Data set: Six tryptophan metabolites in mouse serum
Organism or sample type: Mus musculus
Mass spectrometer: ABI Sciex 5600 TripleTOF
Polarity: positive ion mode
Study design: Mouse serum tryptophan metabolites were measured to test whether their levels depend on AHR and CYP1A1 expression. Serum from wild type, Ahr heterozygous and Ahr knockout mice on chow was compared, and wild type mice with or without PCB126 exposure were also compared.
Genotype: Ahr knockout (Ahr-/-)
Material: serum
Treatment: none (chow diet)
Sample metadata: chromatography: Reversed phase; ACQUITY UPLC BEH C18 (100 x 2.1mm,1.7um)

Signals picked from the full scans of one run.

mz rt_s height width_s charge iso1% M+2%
247.1734 282 8.8e2 21 - - -
197.1280 282 3.2e2 13 - - -
309.2047 282 2.9e2 10 - - -
279.0916 282 2.5e2 54 - - -
255.0607 282 1.7e2 16 - - -
164.9200 282 1.7e2 28 - - -
114.9689 282 1.5e2 18 - - -
55.0100 282 1.5e2 57 - - -
128.9506 282 1.5e2 36 - - -
55.9339 282 1.4e2 218 - - -
185.0808 282 1.3e2 85 - - -
60.0443 282 1.1e2 98 - - -
81.9370 282 1.0e2 65 - - -
131.9655 282 5.7e1 41 - - -
436.3419 285 1.6e2 16 - - -
215.0167 285 1.3e2 41 - - -
129.0521 285 1.1e2 13 - - -
225.1105 285 8.3e1 18 - - -
136.9204 285 7.7e1 62 - - -
281.0985 285 7.5e1 16 - - -
110.0081 285 6.5e1 57 - - -
99.9686 288 5.4e1 31 - - -
392.2858 290 1.3e2 52 - - -
159.9629 290 1.3e2 28 - - -
116.0696 290 1.2e2 23 - - -
213.1099 293 6.0e2 10 1 16 -
333.1451 293 4.7e2 16 - - -
177.0908 293 2.7e2 18 - - -
377.9301 293 2.2e2 18 - - -
175.0331 293 2.0e2 10 - - -
413.2640 293 1.9e2 65 - - -
262.1080 293 1.5e2 10 - - -
133.9265 293 1.1e2 21 - - -
102.0904 293 6.8e1 34 - - -
289.1260 295 9.4e2 13 - - -
253.1039 295 7.2e2 18 - - -
134.0596 295 5.1e2 16 - - -
308.9625 295 3.8e2 21 - - -
232.9767 295 3.8e2 18 1 24 -
243.1203 295 1.8e2 18 - - -
